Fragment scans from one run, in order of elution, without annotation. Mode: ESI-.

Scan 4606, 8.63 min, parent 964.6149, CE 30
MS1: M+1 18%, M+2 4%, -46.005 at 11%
strong (>30%): 277.1818 278.1846 608.4060 609.4083 610.4142 700.4460 918.6116
medium (5-30%): 279.1879 391.2416 699.4399

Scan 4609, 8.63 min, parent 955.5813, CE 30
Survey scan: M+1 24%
strong (>30%): 917.6017
medium (5-30%): 159.0674 277.1815 287.8896 394.1003 498.1911 563.4847 608.4039 829.6232 924.5903

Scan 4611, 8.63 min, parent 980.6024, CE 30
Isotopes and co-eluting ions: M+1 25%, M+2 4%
strong (>30%): 112.9855 128.0450 202.0649 327.7668 391.4299 408.1620 408.1915 548.6964 573.7831 576.7269

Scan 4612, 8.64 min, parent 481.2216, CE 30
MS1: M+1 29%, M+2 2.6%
strong (>30%): 101.9365 110.0910 405.4661 406.7091 409.3115

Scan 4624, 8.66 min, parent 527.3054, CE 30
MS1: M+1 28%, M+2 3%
strong (>30%): 311.2957 527.3051
weak (<5%): 79.9572 102.9566 124.0861 209.7649 210.9729 254.9160 311.2750 344.8949

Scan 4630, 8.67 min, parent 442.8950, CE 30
strong (>30%): 359.1538 427.2163
medium (5-30%): 102.9567 112.9854
weak (<5%): 170.9443

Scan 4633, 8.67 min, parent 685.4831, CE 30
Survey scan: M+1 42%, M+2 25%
strong (>30%): 105.9697 148.0629 348.6555 358.2215 396.0167 401.8770 580.7746 602.1840 612.7911 632.9417

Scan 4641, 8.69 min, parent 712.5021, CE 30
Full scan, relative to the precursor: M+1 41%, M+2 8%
strong (>30%): 75.5703 88.4480 90.9082 141.3488 159.5502 173.4900 209.9567 216.3098 260.4150

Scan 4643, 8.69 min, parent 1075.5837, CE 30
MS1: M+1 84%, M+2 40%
strong (>30%): 100.9335 158.9754
medium (5-30%): 75.0711 83.0664 257.2676 274.3014 357.8871 409.3643 444.3979 752.6267

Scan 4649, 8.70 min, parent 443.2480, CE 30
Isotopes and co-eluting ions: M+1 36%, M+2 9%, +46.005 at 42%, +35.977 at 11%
strong (>30%): 359.1538 427.2164
weak (<5%): 102.9568

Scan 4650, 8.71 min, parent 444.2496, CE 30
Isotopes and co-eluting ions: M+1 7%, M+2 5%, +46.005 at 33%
strong (>30%): 360.1554 428.2184
medium (5-30%): 359.1538

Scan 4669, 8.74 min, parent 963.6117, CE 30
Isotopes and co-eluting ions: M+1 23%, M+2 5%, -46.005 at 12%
strong (>30%): 277.1810 278.1846 608.4036 609.4078 699.4371 917.6058
medium (5-30%): 389.2342 390.2380 479.2672 698.4391

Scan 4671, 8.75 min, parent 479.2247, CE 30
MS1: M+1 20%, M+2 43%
strong (>30%): 78.9336 133.9600 139.0064 311.8275 334.0228 359.1547 378.8338 427.2162 437.2687 444.4438

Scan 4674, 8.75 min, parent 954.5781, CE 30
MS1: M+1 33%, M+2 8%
strong (>30%): 123.0565 161.8837 199.2537 220.0170 277.1803 389.2327 407.3813 469.0709 698.4349 916.6035

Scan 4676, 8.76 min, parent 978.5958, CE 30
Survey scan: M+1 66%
strong (>30%): 112.9852 407.6688 706.5470
medium (5-30%): 85.0522 86.1115 112.9891 126.1317 153.8446 223.8159 473.8490

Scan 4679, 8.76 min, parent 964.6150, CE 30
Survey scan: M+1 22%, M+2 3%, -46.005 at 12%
strong (>30%): 148.8187 148.8245 148.8302 148.8373 148.8427 148.8486 608.4052 609.4081 700.4423 918.6083

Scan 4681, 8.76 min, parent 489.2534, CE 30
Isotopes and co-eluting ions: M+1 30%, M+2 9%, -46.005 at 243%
strong (>30%): 359.1537 427.2163
medium (5-30%): 443.2476

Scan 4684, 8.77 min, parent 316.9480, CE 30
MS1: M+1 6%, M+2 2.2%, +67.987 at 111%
strong (>30%): 112.9855

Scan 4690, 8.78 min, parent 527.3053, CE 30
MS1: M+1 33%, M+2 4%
strong (>30%): 311.2959 527.3053
medium (5-30%): 102.9567 254.9161
weak (<5%): 79.9572 112.9852 113.9746 158.8945 238.9321 409.9855

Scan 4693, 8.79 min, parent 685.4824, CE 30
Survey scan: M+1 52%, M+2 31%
strong (>30%): 87.8637 180.0409 362.1721 409.8240 448.1572

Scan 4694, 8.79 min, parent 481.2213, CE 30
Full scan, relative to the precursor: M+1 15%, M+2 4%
strong (>30%): 113.9442 139.9273 161.1530 238.0566 313.7175 336.1406 398.2314 409.3117 424.0904

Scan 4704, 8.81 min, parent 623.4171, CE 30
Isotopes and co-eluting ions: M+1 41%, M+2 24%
strong (>30%): 555.3367
medium (5-30%): 339.3281 589.0619
weak (<5%): 111.0064 339.3065 357.6610 453.5225 460.1418 542.7294 585.4003

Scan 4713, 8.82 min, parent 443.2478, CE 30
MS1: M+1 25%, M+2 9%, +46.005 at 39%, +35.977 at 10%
strong (>30%): 359.1537 427.2163
medium (5-30%): 102.9568

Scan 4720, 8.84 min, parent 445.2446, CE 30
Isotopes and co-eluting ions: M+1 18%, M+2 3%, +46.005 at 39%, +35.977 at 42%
strong (>30%): 361.1516 429.2158
medium (5-30%): 104.9538 360.1543
weak (<5%): 112.9853 409.2372

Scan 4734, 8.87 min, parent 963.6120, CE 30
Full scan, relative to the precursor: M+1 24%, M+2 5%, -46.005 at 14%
strong (>30%): 277.1811 278.1842 390.2381 608.4049 609.4076 699.4380 917.6039
medium (5-30%): 195.8433 205.1599 306.2269

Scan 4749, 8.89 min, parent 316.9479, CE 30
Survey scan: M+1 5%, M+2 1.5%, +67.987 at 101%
strong (>30%): 112.9855
weak (<5%): 173.4887

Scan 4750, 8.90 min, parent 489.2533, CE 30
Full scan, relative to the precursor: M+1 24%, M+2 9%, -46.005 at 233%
strong (>30%): 359.1537 427.2163
medium (5-30%): 443.2471

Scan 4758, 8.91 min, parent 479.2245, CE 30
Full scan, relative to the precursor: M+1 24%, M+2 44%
strong (>30%): 77.0685 78.9313 181.8656 244.9162 336.9844

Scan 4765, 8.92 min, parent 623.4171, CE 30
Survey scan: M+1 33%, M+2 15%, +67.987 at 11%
strong (>30%): 555.3367
medium (5-30%): 79.1115 112.9857 123.1298 192.8010 339.3271 472.7048

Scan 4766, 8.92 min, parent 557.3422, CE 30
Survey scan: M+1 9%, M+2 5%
strong (>30%): 557.3386
medium (5-30%): 339.3268 340.3300 341.3333
weak (<5%): 81.9526 97.9755 207.7845 328.9116 477.3847 491.5766

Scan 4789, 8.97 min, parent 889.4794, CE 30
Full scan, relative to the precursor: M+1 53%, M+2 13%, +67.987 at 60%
strong (>30%): 685.5165
medium (5-30%): 445.2682
weak (<5%): 112.9852 127.0509 145.0614 279.2330 667.5040

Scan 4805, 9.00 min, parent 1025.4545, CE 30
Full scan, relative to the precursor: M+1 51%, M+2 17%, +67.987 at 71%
strong (>30%): 685.5155
medium (5-30%): 112.9852 148.8445 372.1895 410.0367 445.2691 643.3425 665.9216 679.3266 845.6279

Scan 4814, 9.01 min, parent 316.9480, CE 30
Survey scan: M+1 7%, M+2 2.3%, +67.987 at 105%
strong (>30%): 112.9855

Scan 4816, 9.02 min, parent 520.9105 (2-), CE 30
strong (>30%): 112.9855 180.9730 248.9606
medium (5-30%): 316.9482
weak (<5%): 173.4870

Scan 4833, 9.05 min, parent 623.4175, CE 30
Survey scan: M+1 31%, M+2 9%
strong (>30%): 555.3354
medium (5-30%): 81.9952 104.8785 220.8816 246.1699 323.7184 339.3259 357.9400 427.8179 444.1927

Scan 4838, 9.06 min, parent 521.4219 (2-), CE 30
strong (>30%): 112.9855 180.9731 239.1652 248.9607 281.2487
medium (5-30%): 173.4885 521.4229
weak (<5%): 221.1541 257.1758 316.9475

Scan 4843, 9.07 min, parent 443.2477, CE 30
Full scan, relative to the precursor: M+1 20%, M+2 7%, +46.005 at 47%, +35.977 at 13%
strong (>30%): 102.9567 359.1536 427.2164
medium (5-30%): 112.9855
weak (<5%): 170.9440

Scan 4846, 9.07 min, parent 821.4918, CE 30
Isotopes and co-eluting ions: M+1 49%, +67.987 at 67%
strong (>30%): 685.5165
medium (5-30%): 127.0513 145.0611 279.2326 405.2762
weak (<5%): 667.5024

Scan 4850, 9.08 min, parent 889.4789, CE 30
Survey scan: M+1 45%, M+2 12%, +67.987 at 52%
strong (>30%): 685.5167
medium (5-30%): 112.9853 279.2323
weak (<5%): 127.0509 145.0613 361.8975 445.2695

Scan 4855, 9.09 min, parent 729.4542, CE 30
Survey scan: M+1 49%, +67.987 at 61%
strong (>30%): 112.9853 148.8214 148.8301 148.8396 233.1161 281.2487 311.2232 593.4810 615.4617
medium (5-30%): 148.8472

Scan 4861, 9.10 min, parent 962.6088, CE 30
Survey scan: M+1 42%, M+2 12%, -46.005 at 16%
strong (>30%): 277.1822 409.2480 607.4008 608.4052 698.4360 916.6019
medium (5-30%): 129.9045 152.1205 307.2215 719.3975

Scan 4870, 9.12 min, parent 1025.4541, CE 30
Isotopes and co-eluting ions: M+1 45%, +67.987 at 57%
strong (>30%): 112.9853 685.5156
medium (5-30%): 314.1473 316.9116 342.6811 451.9778 763.3244 791.0433

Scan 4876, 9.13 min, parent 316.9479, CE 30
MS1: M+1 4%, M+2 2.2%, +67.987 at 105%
strong (>30%): 112.9855

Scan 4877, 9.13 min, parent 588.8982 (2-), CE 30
strong (>30%): 112.9855 180.9731 248.9606
medium (5-30%): 173.4880 316.9479

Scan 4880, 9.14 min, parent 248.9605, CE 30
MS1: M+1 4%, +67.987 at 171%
strong (>30%): 112.9855

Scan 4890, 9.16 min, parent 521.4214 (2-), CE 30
strong (>30%): 112.9855 180.9731 239.1653 248.9606 281.2487
medium (5-30%): 173.4876 257.1759 521.4231
weak (<5%): 99.0812 316.9475

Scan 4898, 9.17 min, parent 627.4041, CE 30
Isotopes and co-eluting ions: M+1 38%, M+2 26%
strong (>30%): 79.0444 85.0450 178.7920 250.3107 256.2701 323.6844

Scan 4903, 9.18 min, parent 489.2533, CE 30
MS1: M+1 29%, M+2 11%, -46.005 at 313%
strong (>30%): 359.1539 427.2166
medium (5-30%): 148.8182 148.8240 148.8297 148.8368 148.8422 148.8479 443.2487
weak (<5%): 148.8538

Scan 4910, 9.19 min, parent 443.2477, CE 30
strong (>30%): 102.9567 359.1538 427.2162
medium (5-30%): 112.9852 170.9439
weak (<5%): 95.8937 207.8849 342.8358 430.1898

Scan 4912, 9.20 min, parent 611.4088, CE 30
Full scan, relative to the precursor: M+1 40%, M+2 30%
strong (>30%): 104.1073 132.0733 163.0180 327.2189 417.3220 463.3834 465.8468 564.0129

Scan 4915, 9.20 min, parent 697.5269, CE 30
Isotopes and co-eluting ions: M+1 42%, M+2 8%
strong (>30%): 279.2336 441.2869 459.2964 493.3351
medium (5-30%): 281.2492 406.0896 434.7493 535.0837 601.7672 630.3647

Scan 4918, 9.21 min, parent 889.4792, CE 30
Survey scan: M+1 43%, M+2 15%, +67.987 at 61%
strong (>30%): 685.5172
medium (5-30%): 127.0517 326.7226 352.7839 369.4111 441.0909 456.3235 495.3970 513.7541 566.6586

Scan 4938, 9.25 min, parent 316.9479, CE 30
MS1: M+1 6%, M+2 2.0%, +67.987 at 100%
strong (>30%): 112.9855

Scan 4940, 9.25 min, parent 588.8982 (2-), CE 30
strong (>30%): 112.9855 180.9731 248.9606
medium (5-30%): 173.4845 316.9481
weak (<5%): 173.4934

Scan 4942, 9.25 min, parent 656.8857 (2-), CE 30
strong (>30%): 112.9855 180.9730 248.9606 316.9481
medium (5-30%): 173.4859
weak (<5%): 129.9913 176.6488 406.4763 982.3881 1178.9325

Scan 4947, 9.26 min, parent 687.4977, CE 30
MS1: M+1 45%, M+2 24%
strong (>30%): 127.0510 145.0615 279.2339 280.2372 290.9034 350.1522

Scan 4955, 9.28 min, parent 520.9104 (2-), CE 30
strong (>30%): 112.9855 180.9731 248.9606
medium (5-30%): 173.4906 316.9485

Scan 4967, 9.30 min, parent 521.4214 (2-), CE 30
strong (>30%): 112.9855 180.9730 248.9606
medium (5-30%): 148.8345 239.1653 281.2486 316.9484
weak (<5%): 148.8406 148.8464 173.4920

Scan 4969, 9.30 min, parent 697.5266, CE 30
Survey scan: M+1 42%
strong (>30%): 279.2340 281.2491 493.3376
medium (5-30%): 177.1715 219.2099 313.2397 432.9372 459.2971 548.7151 661.5205

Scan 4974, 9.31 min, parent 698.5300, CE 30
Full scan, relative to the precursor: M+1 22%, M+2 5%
strong (>30%): 123.9145 139.1645 180.2018 281.2489 357.3448 407.1256 465.7063 494.3392 629.7069

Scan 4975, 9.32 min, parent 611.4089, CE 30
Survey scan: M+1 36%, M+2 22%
strong (>30%): 78.0500 104.0981 286.1385 571.4461 605.9221

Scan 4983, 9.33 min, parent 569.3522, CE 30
strong (>30%): 353.3426 569.3523
medium (5-30%): 102.9566 148.8169 148.8241 148.8328 148.8414 148.8493 255.2331 313.2380

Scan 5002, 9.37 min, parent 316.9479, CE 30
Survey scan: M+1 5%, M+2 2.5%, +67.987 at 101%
strong (>30%): 112.9855

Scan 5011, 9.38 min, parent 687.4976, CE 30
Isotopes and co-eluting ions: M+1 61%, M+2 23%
strong (>30%): 84.0089 127.0509 145.0619 279.2331 280.2371 285.2346 295.2272 621.3558
medium (5-30%): 246.9431 534.4847

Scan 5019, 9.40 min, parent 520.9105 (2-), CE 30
strong (>30%): 112.9855 180.9730 248.9607
medium (5-30%): 173.4897 316.9478

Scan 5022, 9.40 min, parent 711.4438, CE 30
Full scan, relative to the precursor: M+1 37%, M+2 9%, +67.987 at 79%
strong (>30%): 112.9855 279.2332 295.2282 597.4510
medium (5-30%): 174.9068 313.2389 335.2207 382.0131 575.4675 690.0203

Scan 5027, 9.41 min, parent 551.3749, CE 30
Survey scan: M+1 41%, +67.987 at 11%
strong (>30%): 551.3746
medium (5-30%): 285.0767
weak (<5%): 167.9970 174.0130 192.0617 241.0877 281.2505 356.2402 405.7404 440.3279

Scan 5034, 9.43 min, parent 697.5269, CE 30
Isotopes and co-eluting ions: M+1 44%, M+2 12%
strong (>30%): 281.2488 629.4686
medium (5-30%): 97.0375 208.9467 313.2386 358.0287 367.7069 441.2844 493.3362

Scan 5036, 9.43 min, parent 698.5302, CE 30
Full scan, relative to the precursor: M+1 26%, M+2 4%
strong (>30%): 145.9787 281.2488 282.2521 407.1464 494.3440 525.0811 526.5242 530.0438
medium (5-30%): 117.0191

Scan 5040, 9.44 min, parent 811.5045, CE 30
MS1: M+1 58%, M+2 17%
strong (>30%): 100.9335 158.9753
medium (5-30%): 107.0362 117.0478 129.1378 157.0490 380.7220 406.4352 589.4129 678.2463

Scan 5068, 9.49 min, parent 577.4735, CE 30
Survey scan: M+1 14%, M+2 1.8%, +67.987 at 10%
strong (>30%): 279.2336 280.2365 281.2391 295.2280 296.2314 297.2331
medium (5-30%): 277.2184 278.2205 314.2415 315.2442

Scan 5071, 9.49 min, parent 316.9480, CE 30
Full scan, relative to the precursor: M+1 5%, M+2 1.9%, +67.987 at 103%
strong (>30%): 112.9855

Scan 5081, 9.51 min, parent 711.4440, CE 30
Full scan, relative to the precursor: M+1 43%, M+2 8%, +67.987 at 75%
strong (>30%): 112.9855 279.2333 295.2281 575.4672 597.4505
medium (5-30%): 277.2169 313.2384 335.2206 419.9555 643.4570

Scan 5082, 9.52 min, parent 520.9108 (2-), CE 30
strong (>30%): 112.9856 180.9730 248.9607
medium (5-30%): 173.4835 316.9476
weak (<5%): 173.4926

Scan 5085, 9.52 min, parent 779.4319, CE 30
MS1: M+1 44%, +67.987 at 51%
strong (>30%): 112.9856 126.9050 279.2332 295.2281 597.4497
medium (5-30%): 313.2396 503.9227 545.4440 575.4703 589.3539

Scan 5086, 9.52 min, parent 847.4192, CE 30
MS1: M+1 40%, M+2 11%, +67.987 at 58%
strong (>30%): 112.9855
medium (5-30%): 156.8009 266.9790 273.2822 279.2333 295.2275 347.2208 520.6843 575.4725 597.4510

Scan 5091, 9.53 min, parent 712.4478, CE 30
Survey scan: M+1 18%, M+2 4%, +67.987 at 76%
strong (>30%): 112.9855 279.2332 280.2366 295.2283 296.2310 576.4715 598.4549
medium (5-30%): 222.7414 326.9236 532.8947

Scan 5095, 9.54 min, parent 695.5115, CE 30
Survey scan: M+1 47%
strong (>30%): 148.8160 148.8272 148.8340 148.8397 281.2485
medium (5-30%): 148.8220 148.8458 203.2378 355.3220 605.7045

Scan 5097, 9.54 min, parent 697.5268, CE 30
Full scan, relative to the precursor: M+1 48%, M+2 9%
strong (>30%): 281.2486 493.3381
medium (5-30%): 104.8962 190.1590 249.0333 432.2716 450.7253 629.4680 635.9879

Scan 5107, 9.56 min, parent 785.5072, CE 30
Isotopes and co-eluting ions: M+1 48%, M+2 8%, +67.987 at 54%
strong (>30%): 112.9856
medium (5-30%): 75.0849 82.0555 100.9334 108.9978 277.2179 279.2335 552.4558 657.4990

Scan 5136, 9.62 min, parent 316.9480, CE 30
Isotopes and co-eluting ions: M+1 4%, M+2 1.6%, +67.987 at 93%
strong (>30%): 112.9855

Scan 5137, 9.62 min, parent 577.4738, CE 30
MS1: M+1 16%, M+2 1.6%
strong (>30%): 279.2336 280.2365 281.2384 295.2279 296.2314
medium (5-30%): 278.2212 297.2339 297.2443 314.2417 577.4818

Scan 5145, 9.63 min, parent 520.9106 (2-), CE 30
strong (>30%): 112.9855 180.9730 248.9605
medium (5-30%): 173.4904 316.9480
weak (<5%): 173.4813

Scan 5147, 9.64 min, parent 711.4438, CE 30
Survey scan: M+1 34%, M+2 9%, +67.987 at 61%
strong (>30%): 112.9855 277.2173 278.2207 279.2328 295.2281 597.4506
medium (5-30%): 251.2016 253.2174 254.2210 575.4690

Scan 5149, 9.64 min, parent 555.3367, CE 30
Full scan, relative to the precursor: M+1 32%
strong (>30%): 339.3271 555.3364
weak (<5%): 79.9570 145.9053 194.8245 219.9606 241.7805 347.3665 380.7736 491.1399

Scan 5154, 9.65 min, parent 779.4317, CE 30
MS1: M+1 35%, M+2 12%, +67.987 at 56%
strong (>30%): 112.9855 277.2177 279.2332 295.2282 575.4717 597.4506
medium (5-30%): 126.9050 406.8521 406.8836 643.4557

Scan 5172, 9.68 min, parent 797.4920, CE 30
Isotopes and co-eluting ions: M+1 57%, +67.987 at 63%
strong (>30%): 661.5166
medium (5-30%): 112.9854 127.0510 279.2325
weak (<5%): 145.0614 214.8588 255.2323 280.2367 643.5052 753.9345

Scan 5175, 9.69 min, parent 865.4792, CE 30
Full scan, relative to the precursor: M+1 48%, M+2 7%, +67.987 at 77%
strong (>30%): 661.5168
medium (5-30%): 112.9856 127.0509 148.8089 148.8179 148.8264 148.8363 148.8440 148.8534 148.8624

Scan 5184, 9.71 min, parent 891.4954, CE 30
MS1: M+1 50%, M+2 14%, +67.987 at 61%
strong (>30%): 687.5325
medium (5-30%): 112.9852 281.2495
weak (<5%): 127.0509

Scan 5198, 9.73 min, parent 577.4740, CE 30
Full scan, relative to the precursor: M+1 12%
strong (>30%): 279.2335 280.2365 295.2282 296.2314 297.2470
medium (5-30%): 277.2180 278.2210 281.2396 281.2510 282.2522

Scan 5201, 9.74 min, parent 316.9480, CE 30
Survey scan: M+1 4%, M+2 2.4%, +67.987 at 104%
strong (>30%): 112.9855

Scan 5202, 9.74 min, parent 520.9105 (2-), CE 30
strong (>30%): 112.9855 180.9730 248.9607
medium (5-30%): 173.4852 316.9475
weak (<5%): 900.9542

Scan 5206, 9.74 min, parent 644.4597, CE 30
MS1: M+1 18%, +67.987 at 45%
strong (>30%): 279.2332 280.2365 295.2272 296.2307 598.4545
medium (5-30%): 171.1024 277.2183 282.2517 293.2131 313.2396

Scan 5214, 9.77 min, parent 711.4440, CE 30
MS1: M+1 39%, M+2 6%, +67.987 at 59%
strong (>30%): 112.9854 277.2175 278.2208 279.2330 295.2275 597.4512
medium (5-30%): 253.2172 254.2201 280.2365 575.4707

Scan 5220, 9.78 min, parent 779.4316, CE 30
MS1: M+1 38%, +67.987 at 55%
strong (>30%): 105.0071 112.9853 126.0545 133.8833 184.0565 277.2178 279.2337 295.2278 399.8505 521.8013

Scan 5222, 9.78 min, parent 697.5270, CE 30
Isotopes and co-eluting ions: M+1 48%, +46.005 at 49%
strong (>30%): 661.5170
medium (5-30%): 127.0513 146.1355 147.8380 154.1495 176.9368 213.9545 224.2728 292.1140 409.7745

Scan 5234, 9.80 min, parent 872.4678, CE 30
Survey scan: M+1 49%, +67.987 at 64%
strong (>30%): 277.2174 279.2330
medium (5-30%): 476.2766 736.4935
weak (<5%): 112.9854

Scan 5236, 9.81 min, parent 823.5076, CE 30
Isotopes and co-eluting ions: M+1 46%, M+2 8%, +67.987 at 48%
strong (>30%): 687.5321
medium (5-30%): 277.2169 278.2204
weak (<5%): 127.0510 145.0609 405.8929 405.9261 445.2699 487.1094 701.0027

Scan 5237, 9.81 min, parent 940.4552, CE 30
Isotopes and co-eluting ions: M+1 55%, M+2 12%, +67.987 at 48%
strong (>30%): 277.2174 279.2330 736.4933
medium (5-30%): 112.9855 476.2801
weak (<5%): 474.2632 736.4230

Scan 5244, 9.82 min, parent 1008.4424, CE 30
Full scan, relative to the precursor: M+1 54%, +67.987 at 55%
strong (>30%): 112.9857 277.2173 279.2333 736.4929
medium (5-30%): 316.6878 474.2630 589.6401 819.1331 856.8433 871.0419

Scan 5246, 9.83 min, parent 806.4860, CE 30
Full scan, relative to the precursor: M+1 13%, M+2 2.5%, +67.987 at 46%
strong (>30%): 277.2173 278.2206 279.2334 280.2367
medium (5-30%): 279.2210 281.2398 407.3859 649.0500 736.3013 738.4974

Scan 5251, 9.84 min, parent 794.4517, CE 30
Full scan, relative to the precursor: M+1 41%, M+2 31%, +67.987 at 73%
strong (>30%): 277.2175 279.2329
medium (5-30%): 406.9581 655.5300 736.4908 789.1407
weak (<5%): 176.8948 335.6689 406.9276 474.2651

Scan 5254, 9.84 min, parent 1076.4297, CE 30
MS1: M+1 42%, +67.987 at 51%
strong (>30%): 112.9853 277.2177 279.2331 736.4951
medium (5-30%): 222.9915 297.3116 532.3605 751.7964 799.0988 936.7703

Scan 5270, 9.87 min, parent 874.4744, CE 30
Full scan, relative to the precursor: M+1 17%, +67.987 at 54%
strong (>30%): 277.2177 278.2209 279.2338 738.4957
medium (5-30%): 91.8658 223.2531 280.2355 406.1011 608.4576 736.1625

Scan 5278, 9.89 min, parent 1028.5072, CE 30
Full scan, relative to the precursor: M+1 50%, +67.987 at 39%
strong (>30%): 112.9855
medium (5-30%): 180.9734 406.3813
weak (<5%): 202.0847 268.2832 314.0248 538.2394 553.1109 614.6216 974.7779

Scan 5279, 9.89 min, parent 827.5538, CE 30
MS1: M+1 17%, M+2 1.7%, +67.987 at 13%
strong (>30%): 277.2173 278.2209 279.2329 280.2371 281.2389
medium (5-30%): 279.2215 282.2419 505.3128 767.5368
weak (<5%): 766.5231

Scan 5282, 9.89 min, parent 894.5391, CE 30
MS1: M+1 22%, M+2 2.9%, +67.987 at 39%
strong (>30%): 112.9855
medium (5-30%): 78.9676 113.9888 128.0040 138.0553 138.8792 203.0733 401.8737

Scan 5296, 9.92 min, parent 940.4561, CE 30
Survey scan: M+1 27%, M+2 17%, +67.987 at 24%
strong (>30%): 277.2175 279.2332
medium (5-30%): 112.9854 134.9782 217.9405 313.9857 350.2331 407.1246 650.0707 736.4935

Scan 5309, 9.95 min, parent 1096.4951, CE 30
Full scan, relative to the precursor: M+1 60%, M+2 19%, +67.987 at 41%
strong (>30%): 112.9856
medium (5-30%): 84.9911 180.9736 248.9608 293.3237 373.7212 414.1293 545.0400 829.0850

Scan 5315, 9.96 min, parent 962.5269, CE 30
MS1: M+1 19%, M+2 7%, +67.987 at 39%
strong (>30%): 112.9855
medium (5-30%): 177.1406 274.8893 309.0009 386.3176 409.8070 439.7769 544.5926

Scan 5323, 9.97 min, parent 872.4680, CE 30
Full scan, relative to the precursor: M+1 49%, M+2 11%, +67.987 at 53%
strong (>30%): 277.2174 279.2329
medium (5-30%): 736.4929
weak (<5%): 112.9854 226.9766 476.2770 552.5284 872.4791

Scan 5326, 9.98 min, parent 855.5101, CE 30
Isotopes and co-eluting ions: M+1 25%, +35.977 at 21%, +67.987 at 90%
strong (>30%): 112.9854
medium (5-30%): 85.9052 227.2653 236.9655 331.3989 380.4188 406.3037 559.2020 659.5115 675.0988

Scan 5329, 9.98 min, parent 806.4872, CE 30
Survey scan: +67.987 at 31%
strong (>30%): 277.2171 278.2206 279.2355 280.2365
medium (5-30%): 129.9546 145.0450 261.0686 281.2387 704.8101 738.4974

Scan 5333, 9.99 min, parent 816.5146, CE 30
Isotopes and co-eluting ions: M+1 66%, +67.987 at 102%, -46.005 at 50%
strong (>30%): 277.2172 279.2335
medium (5-30%): 115.9208 278.2205 280.2367 293.3354 451.8216 452.9269 488.0987 795.5438

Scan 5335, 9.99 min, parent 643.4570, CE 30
strong (>30%): 140.0116 148.8120 148.8214 148.8305 148.8407 279.2336 281.2500 295.2289
medium (5-30%): 78.9590 148.8488

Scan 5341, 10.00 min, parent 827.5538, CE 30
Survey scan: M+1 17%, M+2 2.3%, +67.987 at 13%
strong (>30%): 277.2173 278.2207 279.2331 280.2373 281.2391
medium (5-30%): 224.0687 279.2217 282.2410 767.5353 801.9496

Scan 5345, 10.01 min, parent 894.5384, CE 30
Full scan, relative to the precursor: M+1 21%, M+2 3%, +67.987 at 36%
strong (>30%): 112.9855
medium (5-30%): 112.0843 200.1569 310.0153 449.8476 603.5975 624.5977

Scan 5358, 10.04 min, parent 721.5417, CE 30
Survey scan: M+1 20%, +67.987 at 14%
strong (>30%): 661.5201
medium (5-30%): 168.0431 660.5162
weak (<5%): 78.9586 169.0465 659.5186

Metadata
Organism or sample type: Helicoverpa armigera
Mass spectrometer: Thermo Fusion Tribrid Orbitrap
Study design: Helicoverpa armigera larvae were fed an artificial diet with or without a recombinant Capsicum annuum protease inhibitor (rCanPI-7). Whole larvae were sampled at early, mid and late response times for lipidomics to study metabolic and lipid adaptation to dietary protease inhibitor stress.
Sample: time: mid response (12-24 h); method: negative mode; material: whole larvae; treatment: artificial diet (control); medium: artificial diet
Title: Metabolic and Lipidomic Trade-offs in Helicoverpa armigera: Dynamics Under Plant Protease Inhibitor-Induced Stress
